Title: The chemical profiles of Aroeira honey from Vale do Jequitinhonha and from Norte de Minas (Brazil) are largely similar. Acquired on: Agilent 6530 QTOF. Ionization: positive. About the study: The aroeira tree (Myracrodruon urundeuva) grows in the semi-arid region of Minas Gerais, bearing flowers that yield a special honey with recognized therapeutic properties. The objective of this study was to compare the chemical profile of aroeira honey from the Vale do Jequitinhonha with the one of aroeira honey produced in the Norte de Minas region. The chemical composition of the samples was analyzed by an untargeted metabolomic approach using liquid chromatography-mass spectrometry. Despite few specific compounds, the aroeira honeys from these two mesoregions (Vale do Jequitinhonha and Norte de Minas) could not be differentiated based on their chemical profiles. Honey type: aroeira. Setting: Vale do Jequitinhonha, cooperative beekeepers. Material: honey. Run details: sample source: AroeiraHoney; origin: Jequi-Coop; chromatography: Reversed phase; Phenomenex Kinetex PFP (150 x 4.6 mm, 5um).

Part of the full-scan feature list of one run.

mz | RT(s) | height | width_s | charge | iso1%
414.273 | 450 | 1.3e3 | 15 | - | -
341.140 | 450 | 2.0e3 | 4 | - | -
126.967 | 450 | 1.7e3 | 7 | - | -
359.149 | 450 | 1.4e3 | 3 | - | -
107.050 | 451 | 1.1e3 | 7 | - | -
127.074 | 451 | 1.3e3 | 13 | - | -
273.185 | 451 | 1.0e3 | 5 | - | -
289.120 | 451 | 9.7e2 | 4 | - | -
146.061 | 452 | 2.5e3 | 5 | - | -
308.113 | 452 | 1.2e3 | 5 | - | -
337.088 | 452 | 1.1e3 | 3 | - | -
132.080 | 452 | 1.0e3 | 9 | - | -
322.202 | 452 | 3.3e3 | 6 | 1 | 25
265.024 | 452 | 1.4e3 | 52 | - | -
140.957 | 452 | 1.3e3 | 20 | - | -
328.143 | 452 | 1.3e3 | 9 | - | -
313.129 | 453 | 3.1e3 | 6 | - | -
126.949 | 453 | 1.1e3 | 49 | - | -
370.184 | 453 | 1.0e3 | 6 | - | -
144.101 | 453 | 9.6e2 | 25 | - | -
373.184 | 453 | 2.5e3 | 3 | - | -
310.094 | 453 | 2.3e3 | 15 | - | -
194.120 | 453 | 9.8e2 | 5 | - | -
309.098 | 454 | 3.4e3 | 4 | - | -
238.143 | 454 | 1.5e3 | 4 | - | -
167.032 | 454 | 1.2e3 | 14 | - | -
303.143 | 454 | 1.2e3 | 6 | - | -
279.123 | 454 | 1.1e3 | 6 | - | -
360.104 | 454 | 1.1e3 | 11 | - | -
502.193 | 454 | 2.3e3 | 9 | 1 | 32
281.102 | 454 | 1.5e3 | 3 | - | -
165.055 | 454 | 1.5e3 | 7 | - | -
282.125 | 454 | 1.1e3 | 3 | - | -
236.128 | 454 | 9.8e2 | 6 | - | -
149.060 | 455 | 2.2e3 | 19 | - | -
391.195 | 455 | 2.2e3 | 3 | - | -
178.086 | 455 | 1.4e3 | 10 | - | -
243.941 | 455 | 1.0e3 | 6 | - | -
367.102 | 456 | 3.0e3 | 6 | - | -
109.065 | 456 | 1.4e3 | 6 | - | -
351.079 | 456 | 1.3e3 | 11 | - | -
135.045 | 456 | 1.2e3 | 12 | - | -
521.203 | 456 | 2.5e3 | 8 | 1 | 24
152.981 | 456 | 1.4e3 | 22 | - | -
311.132 | 456 | 1.0e3 | 4 | - | -
310.130 | 457 | 2.3e3 | 19 | - | -
365.107 | 457 | 1.1e3 | 7 | - | -
382.148 | 457 | 1.3e3 | 8 | - | -
167.000 | 457 | 1.1e3 | 6 | - | -
134.096 | 458 | 3.6e3 | 5 | - | -
329.172 | 458 | 1.5e3 | 17 | - | -
202.086 | 458 | 1.3e3 | 4 | - | -
167.035 | 458 | 1.2e3 | 9 | - | -
353.305 | 458 | 1.0e3 | 10 | - | -
134.098 | 459 | 2.6e3 | 6 | - | -
121.029 | 459 | 2.4e3 | 57 | - | -
123.117 | 459 | 1.2e3 | 10 | - | -
302.195 | 459 | 1.0e3 | 10 | - | -
291.135 | 459 | 2.8e3 | 5 | - | -
303.167 | 459 | 1.7e3 | 6 | - | -
448.209 | 459 | 1.6e3 | 4 | - | -
241.944 | 460 | 2.6e3 | 112 | - | -
147.090 | 460 | 1.6e3 | 4 | - | -
108.081 | 460 | 1.3e3 | 6 | - | -
227.126 | 460 | 1.2e3 | 7 | - | -
398.179 | 460 | 1.1e3 | 4 | - | -
153.138 | 460 | 3.0e3 | 38 | - | -
297.241 | 460 | 1.6e3 | 33 | - | -
280.155 | 460 | 1.1e3 | 5 | - | -
334.128 | 461 | 2.4e3 | 7 | - | -
140.956 | 461 | 1.1e3 | 11 | - | -
337.141 | 461 | 1.1e3 | 3 | - | -
351.076 | 461 | 9.6e2 | 6 | - | -
150.091 | 462 | 1.5e3 | 8 | - | -
109.066 | 462 | 1.1e3 | 6 | - | -
312.145 | 462 | 3.6e3 | 10 | - | -
196.097 | 462 | 2.4e3 | 8 | - | -
264.125 | 462 | 1.7e3 | 6 | - | -
400.196 | 462 | 1.6e3 | 6 | - | -
382.145 | 462 | 1.6e3 | 18 | - | -
389.178 | 463 | 1.4e3 | 4 | - | -
136.113 | 463 | 1.5e3 | 4 | - | -
208.097 | 463 | 1.2e3 | 16 | - | -
313.143 | 463 | 1.2e3 | 3 | - | -
311.138 | 463 | 1.1e3 | 6 | - | -
137.060 | 464 | 2.5e3 | 10 | - | -
402.114 | 464 | 1.6e3 | 8 | - | -
427.163 | 464 | 1.4e3 | 3 | - | -
162.092 | 464 | 1.3e3 | 5 | - | -
148.076 | 464 | 1.1e3 | 5 | - | -
234.148 | 464 | 1.1e3 | 8 | - | -
343.142 | 464 | 9.9e2 | 5 | - | -
367.100 | 464 | 3.7e3 | 10 | 1 | 22
141.958 | 464 | 1.4e3 | 41 | - | -
461.156 | 464 | 1.1e3 | 3 | - | -
186.149 | 465 | 2.0e3 | 18 | - | -
341.264 | 465 | 1.2e3 | 11 | - | -
162.055 | 465 | 3.9e3 | 4 | - | -
360.156 | 465 | 2.9e3 | 12 | - | -
275.107 | 465 | 2.1e3 | 3 | - | -
529.153 | 466 | 3.9e3 | 4 | 1 | 26
146.060 | 466 | 1.8e3 | 7 | - | -
219.076 | 466 | 1.2e3 | 5 | - | -
365.106 | 467 | 1.4e3 | 24 | - | -
290.141 | 467 | 1.3e3 | 4 | - | -
262.135 | 468 | 2.7e3 | 11 | - | -
309.098 | 468 | 2.2e3 | 8 | - | -
363.117 | 468 | 1.1e3 | 9 | - | -
351.081 | 468 | 1.3e3 | 11 | - | -
367.148 | 468 | 1.3e3 | 8 | - | -
165.057 | 468 | 9.8e2 | 8 | - | -
277.096 | 469 | 9.9e2 | 10 | - | -
247.108 | 469 | 4.0e3 | 5 | 1 | 26
144.081 | 469 | 1.0e3 | 3 | - | -
433.198 | 469 | 1.0e3 | 4 | - | -
317.112 | 469 | 9.7e2 | 24 | - | -
264.124 | 470 | 2.0e3 | 4 | - | -
329.172 | 470 | 1.5e3 | 34 | - | -
105.034 | 470 | 1.1e3 | 11 | - | -
298.163 | 470 | 9.8e2 | 7 | - | -
111.044 | 470 | 1.2e3 | 12 | - | -
151.113 | 470 | 1.1e3 | 6 | - | -
315.154 | 471 | 1.2e3 | 10 | - | -
441.802 | 471 | 1.2e3 | 49 | - | -
126.948 | 471 | 1.0e3 | 3 | - | -
320.134 | 471 | 9.6e2 | 8 | - | -
158.060 | 471 | 1.9e3 | 10 | - | -
310.126 | 471 | 1.8e3 | 7 | - | -
253.106 | 471 | 1.3e3 | 6 | - | -
257.093 | 471 | 9.8e2 | 5 | - | -
157.076 | 472 | 4.2e3 | 5 | - | -
342.149 | 472 | 2.1e3 | 5 | - | -
192.103 | 472 | 1.6e3 | 6 | - | -
289.092 | 472 | 1.5e3 | 11 | - | -
175.086 | 472 | 1.5e3 | 9 | - | -
152.903 | 472 | 1.3e3 | 19 | - | -
353.302 | 472 | 1.2e3 | 26 | - | -
122.054 | 472 | 1.0e3 | 8 | - | -
338.145 | 473 | 1.6e3 | 8 | - | -
275.110 | 474 | 2.4e3 | 12 | - | -
309.098 | 474 | 1.1e3 | 3 | - | -
284.151 | 474 | 1.3e3 | 6 | - | -
100.934 | 474 | 1.2e3 | 10 | - | -
216.978 | 474 | 1.1e3 | 8 | - | -
100.932 | 475 | 2.0e3 | 27 | - | -
138.964 | 475 | 1.3e3 | 27 | - | -
225.109 | 475 | 1.8e3 | 6 | - | -
146.060 | 476 | 2.7e3 | 5 | - | -
258.170 | 476 | 1.2e3 | 8 | - | -
146.096 | 476 | 1.1e3 | 12 | - | -
140.956 | 476 | 1.0e3 | 4 | - | -
231.119 | 476 | 2.5e3 | 8 | - | -
479.167 | 476 | 1.8e3 | 4 | - | -
167.034 | 476 | 1.0e3 | 13 | - | -
480.169 | 477 | 1.0e3 | 3 | - | -
371.167 | 477 | 2.3e3 | 3 | - | -
236.129 | 477 | 1.4e3 | 5 | - | -
144.102 | 477 | 1.4e3 | 4 | - | -
123.098 | 477 | 1.1e3 | 4 | - | -
107.049 | 478 | 2.6e3 | 4 | - | -
149.058 | 478 | 2.4e3 | 8 | - | -
387.162 | 478 | 1.8e3 | 4 | - | -
359.121 | 478 | 1.7e3 | 4 | - | -
280.049 | 478 | 1.5e3 | 2 | - | -
176.069 | 478 | 1.4e3 | 3 | - | -
351.084 | 478 | 1.4e3 | 9 | - | -
207.033 | 478 | 1.1e3 | 14 | - | -
331.128 | 478 | 1.0e3 | 6 | - | -
320.138 | 478 | 9.7e2 | 9 | - | -
108.057 | 478 | 2.7e3 | 5 | - | -
501.159 | 478 | 2.7e3 | 4 | 1 | 26
218.079 | 478 | 2.2e3 | 4 | - | -
120.056 | 478 | 2.0e3 | 5 | - | -
117.059 | 478 | 1.7e3 | 3 | - | -
123.081 | 479 | 3.8e3 | 5 | - | -
240.060 | 479 | 3.4e3 | 5 | - | -
234.044 | 479 | 2.3e3 | 4 | - | -
144.080 | 479 | 2.2e3 | 6 | - | -
119.048 | 479 | 1.5e3 | 4 | - | -
185.109 | 479 | 1.3e3 | 7 | - | -
338.143 | 479 | 1.2e3 | 10 | - | -
108.081 | 479 | 1.1e3 | 7 | - | -
313.124 | 479 | 1.0e3 | 7 | - | -
389.134 | 479 | 1.0e3 | 6 | - | -
305.151 | 479 | 2.7e3 | 5 | - | -
315.161 | 479 | 1.4e3 | 6 | - | -
134.096 | 479 | 1.2e3 | 3 | - | -
314.159 | 480 | 1.5e3 | 11 | - | -
296.149 | 480 | 1.8e3 | 14 | - | -
449.190 | 480 | 1.7e3 | 5 | - | -
209.166 | 480 | 1.3e3 | 5 | - | -
306.154 | 480 | 1.1e3 | 6 | - | -
223.063 | 480 | 1.0e3 | 16 | - | -
330.186 | 480 | 9.9e2 | 7 | - | -
279.163 | 480 | 9.6e2 | 6 | - | -
254.093 | 481 | 4.1e3 | 3 | - | -
152.905 | 481 | 1.5e3 | 12 | - | -
244.098 | 481 | 1.1e3 | 10 | - | -
441.804 | 481 | 1.1e3 | 13 | - | -
154.975 | 481 | 1.0e3 | 7 | - | -
231.121 | 481 | 2.6e3 | 13 | - | -
123.099 | 481 | 1.1e3 | 9 | - | -
289.089 | 482 | 1.3e3 | 15 | - | -
287.109 | 482 | 1.2e3 | 8 | - | -
165.055 | 482 | 1.0e3 | 14 | - | -
545.125 | 482 | 1.1e3 | 2 | - | -
134.893 | 483 | 1.4e3 | 26 | - | -
368.103 | 483 | 1.4e3 | 8 | - | -
309.098 | 483 | 2.9e3 | 8 | - | -
105.033 | 483 | 1.3e3 | 17 | - | -
170.997 | 483 | 1.3e3 | 14 | - | -
311.138 | 483 | 9.7e2 | 5 | - | -
258.075 | 484 | 1.6e3 | 3 | - | -
104.107 | 484 | 9.9e2 | 8 | - | -
178.086 | 485 | 2.0e3 | 6 | - | -
238.108 | 485 | 1.6e3 | 4 | - | -
126.967 | 485 | 1.2e3 | 24 | - | -
132.080 | 485 | 3.4e3 | 4 | - | -
149.062 | 486 | 1.6e3 | 4 | - | -
191.002 | 486 | 1.2e3 | 8 | - | -
334.107 | 486 | 1.0e3 | 7 | - | -
363.116 | 486 | 1.0e3 | 19 | - | -
233.137 | 487 | 1.1e3 | 8 | - | -
441.798 | 487 | 1.0e3 | 4 | - | -
104.050 | 487 | 9.6e2 | 6 | - | -
132.044 | 487 | 3.8e3 | 5 | - | -
227.125 | 487 | 2.0e3 | 5 | - | -
277.119 | 487 | 1.0e3 | 6 | - | -
167.034 | 487 | 9.7e2 | 11 | - | -
242.093 | 488 | 3.3e3 | 3 | - | -
223.061 | 488 | 1.5e3 | 7 | - | -
141.002 | 488 | 1.1e3 | 2 | - | -
331.130 | 488 | 3.7e3 | 5 | - | -
365.101 | 488 | 1.2e3 | 7 | - | -
257.093 | 489 | 2.7e3 | 4 | - | -
204.063 | 489 | 1.1e3 | 5 | - | -
201.123 | 489 | 1.1e3 | 4 | - | -
243.117 | 489 | 1.0e3 | 5 | - | -
266.139 | 490 | 2.6e3 | 5 | - | -
356.133 | 490 | 2.3e3 | 4 | - | -
485.214 | 490 | 1.4e3 | 8 | - | -
320.185 | 490 | 1.1e3 | 2 | - | -
499.191 | 490 | 1.1e3 | 21 | - | -
201.103 | 490 | 3.9e3 | 4 | - | -
297.241 | 490 | 1.6e3 | 28 | - | -
351.079 | 490 | 1.5e3 | 19 | - | -
327.135 | 491 | 3.4e3 | 4 | - | -
234.148 | 491 | 1.1e3 | 36 | - | -
323.111 | 491 | 1.2e3 | 7 | - | -
112.956 | 492 | 1.9e3 | 16 | - | -
565.270 | 492 | 1.4e3 | 3 | - | -
219.049 | 492 | 1.0e3 | 7 | - | -
141.957 | 492 | 9.7e2 | 11 | - | -
334.105 | 492 | 1.2e3 | 13 | - | -
109.101 | 492 | 9.9e2 | 30 | - | -
371.168 | 493 | 3.8e3 | 5 | - | -
451.170 | 493 | 2.1e3 | 3 | - | -
315.157 | 493 | 1.4e3 | 11 | - | -
123.098 | 493 | 1.2e3 | 8 | - | -
122.969 | 493 | 1.2e3 | 11 | - | -
152.902 | 493 | 1.2e3 | 13 | - | -
116.931 | 494 | 1.2e3 | 20 | - | -
132.081 | 494 | 1.9e3 | 8 | - | -
347.127 | 494 | 1.5e3 | 7 | - | -
158.060 | 494 | 1.4e3 | 12 | - | -
227.127 | 494 | 1.2e3 | 4 | - | -
137.964 | 494 | 1.2e3 | 9 | - | -
140.956 | 494 | 1.1e3 | 15 | - | -
321.145 | 495 | 3.0e3 | 7 | - | -
465.186 | 495 | 1.9e3 | 6 | 1 | 38
189.072 | 495 | 1.3e3 | 5 | - | -
331.129 | 496 | 4.0e3 | 8 | - | -
218.067 | 496 | 2.5e3 | 7 | - | -
332.120 | 496 | 2.1e3 | 7 | - | -
138.964 | 496 | 1.4e3 | 5 | - | -
152.903 | 496 | 1.3e3 | 14 | - | -
220.081 | 496 | 1.0e3 | 5 | - | -
258.116 | 496 | 1.0e3 | 6 | - | -
303.135 | 496 | 3.9e3 | 8 | 1 | 26
332.115 | 496 | 2.4e3 | 8 | - | -
124.040 | 496 | 1.6e3 | 10 | - | -
347.085 | 496 | 9.8e2 | 7 | - | -
276.123 | 497 | 3.3e3 | 9 | 1 | 25
279.158 | 497 | 1.5e3 | 28 | - | -
365.108 | 497 | 1.1e3 | 6 | - | -
408.169 | 497 | 1.0e3 | 4 | - | -
225.110 | 497 | 2.8e3 | 8 | - | -
411.114 | 497 | 1.4e3 | 5 | - | -
128.050 | 497 | 1.1e3 | 7 | - | -
135.044 | 498 | 2.5e3 | 4 | - | -
156.080 | 498 | 1.6e3 | 11 | - | -
144.103 | 498 | 1.4e3 | 16 | - | -
325.163 | 498 | 1.0e3 | 12 | - | -
290.114 | 498 | 2.1e3 | 4 | - | -
207.112 | 498 | 1.6e3 | 5 | - | -
353.307 | 499 | 1.1e3 | 9 | - | -
407.181 | 499 | 9.7e2 | 6 | - | -
355.187 | 500 | 3.2e3 | 4 | 1 | 29
410.134 | 500 | 2.2e3 | 4 | - | -
175.920 | 500 | 9.6e2 | 6 | - | -
208.106 | 500 | 1.6e3 | 4 | - | -
174.078 | 501 | 1.8e3 | 9 | - | -
321.141 | 501 | 1.7e3 | 4 | - | -
390.140 | 501 | 1.0e3 | 4 | - | -
360.107 | 501 | 1.7e3 | 6 | - | -
133.065 | 501 | 1.4e3 | 7 | - | -
267.074 | 501 | 1.1e3 | 5 | - | -
272.184 | 501 | 9.9e2 | 6 | - | -
185.108 | 502 | 1.8e3 | 15 | - | -
334.108 | 502 | 1.3e3 | 5 | - | -
279.133 | 502 | 1.3e3 | 4 | - | -
141.958 | 502 | 1.2e3 | 21 | - | -
149.061 | 502 | 1.4e3 | 4 | - | -
274.109 | 502 | 1.4e3 | 4 | - | -
419.314 | 502 | 1.2e3 | 8 | - | -
259.078 | 502 | 1.1e3 | 11 | - | -
127.075 | 502 | 1.1e3 | 9 | - | -
111.045 | 502 | 1.1e3 | 13 | - | -
405.164 | 502 | 1.0e3 | 9 | - | -
267.119 | 503 | 2.0e3 | 4 | - | -
217.104 | 503 | 1.6e3 | 18 | - | -
127.040 | 503 | 1.5e3 | 9 | - | -
304.130 | 503 | 2.7e3 | 5 | - | -
463.170 | 503 | 1.7e3 | 6 | 1 | 35
265.021 | 503 | 1.2e3 | 9 | - | -
186.147 | 503 | 1.2e3 | 4 | - | -
258.111 | 503 | 1.1e3 | 13 | - | -
283.108 | 503 | 9.7e2 | 7 | - | -
303.139 | 504 | 1.4e3 | 2 | - | -
327.135 | 504 | 1.1e3 | 4 | - | -
377.135 | 504 | 9.9e2 | 5 | - | -
355.186 | 505 | 3.7e3 | 5 | - | -
110.071 | 505 | 1.7e3 | 11 | - | -
231.121 | 505 | 1.1e3 | 16 | - | -
319.133 | 505 | 1.5e3 | 8 | - | -
283.175 | 506 | 2.2e3 | 6 | - | -
321.126 | 506 | 2.0e3 | 7 | - | -
353.303 | 506 | 1.1e3 | 34 | - | -
105.070 | 506 | 3.7e3 | 4 | - | -
400.151 | 506 | 2.6e3 | 3 | 1 | 22
289.094 | 506 | 1.4e3 | 5 | - | -
289.123 | 506 | 1.0e3 | 5 | - | -
357.100 | 506 | 9.8e2 | 4 | - | -
509.177 | 507 | 2.2e3 | 3 | 1 | 35
149.058 | 507 | 2.0e3 | 7 | - | -
123.099 | 507 | 1.4e3 | 15 | - | -
122.055 | 507 | 1.4e3 | 12 | - | -
138.966 | 507 | 1.3e3 | 8 | - | -
499.144 | 507 | 3.1e3 | 5 | - | -
110.975 | 507 | 2.3e3 | 24 | - | -
166.959 | 507 | 1.5e3 | 12 | - | -
194.118 | 507 | 1.4e3 | 7 | - | -
136.077 | 507 | 1.3e3 | 7 | - | -
167.034 | 507 | 1.1e3 | 14 | - | -
140.955 | 507 | 1.0e3 | 12 | - | -
121.029 | 508 | 2.4e3 | 12 | - | -
201.121 | 508 | 1.1e3 | 6 | - | -
243.941 | 508 | 1.0e3 | 34 | - | -
135.045 | 508 | 1.9e3 | 4 | - | -
105.035 | 508 | 1.3e3 | 12 | - | -
376.103 | 508 | 1.1e3 | 4 | - | -
507.265 | 509 | 1.6e3 | 6 | - | -
315.159 | 509 | 1.1e3 | 6 | - | -
461.156 | 509 | 1.1e3 | 3 | - | -
137.060 | 509 | 1.7e3 | 6 | - | -
303.139 | 509 | 1.4e3 | 7 | - | -
334.111 | 509 | 1.3e3 | 6 | - | -
116.070 | 509 | 1.2e3 | 6 | - | -
201.124 | 509 | 1.1e3 | 7 | - | -
109.029 | 509 | 9.8e2 | 34 | - | -
373.181 | 510 | 1.9e3 | 4 | - | -
279.162 | 510 | 1.1e3 | 7 | - | -
162.110 | 510 | 1.0e3 | 4 | - | -
229.098 | 510 | 2.2e3 | 5 | - | -
114.951 | 510 | 1.1e3 | 9 | - | -
337.137 | 510 | 1.0e3 | 4 | - | -
287.109 | 511 | 2.3e3 | 6 | - | -
245.100 | 511 | 1.3e3 | 4 | - | -
310.132 | 511 | 1.2e3 | 6 | - | -
419.316 | 511 | 9.9e2 | 7 | - | -
389.177 | 511 | 3.6e3 | 5 | - | -
342.155 | 511 | 1.3e3 | 8 | - | -
315.155 | 511 | 1.3e3 | 18 | - | -
116.930 | 511 | 1.2e3 | 6 | - | -
259.116 | 511 | 1.1e3 | 5 | - | -
325.119 | 512 | 3.6e3 | 4 | - | -
211.086 | 512 | 2.1e3 | 5 | - | -
136.112 | 512 | 1.3e3 | 29 | - | -
234.148 | 512 | 1.1e3 | 15 | - | -
300.105 | 513 | 1.8e3 | 6 | - | -
128.050 | 513 | 1.0e3 | 5 | - | -
162.112 | 513 | 9.7e2 | 5 | - | -
169.076 | 513 | 2.0e3 | 4 | - | -
216.979 | 513 | 1.2e3 | 31 | - | -
347.089 | 514 | 1.3e3 | 9 | - | -
310.128 | 514 | 1.3e3 | 9 | - | -
265.021 | 514 | 1.0e3 | 3 | - | -
479.167 | 514 | 1.8e3 | 4 | - | -
349.098 | 514 | 1.4e3 | 27 | - | -
263.139 | 514 | 1.2e3 | 6 | - | -
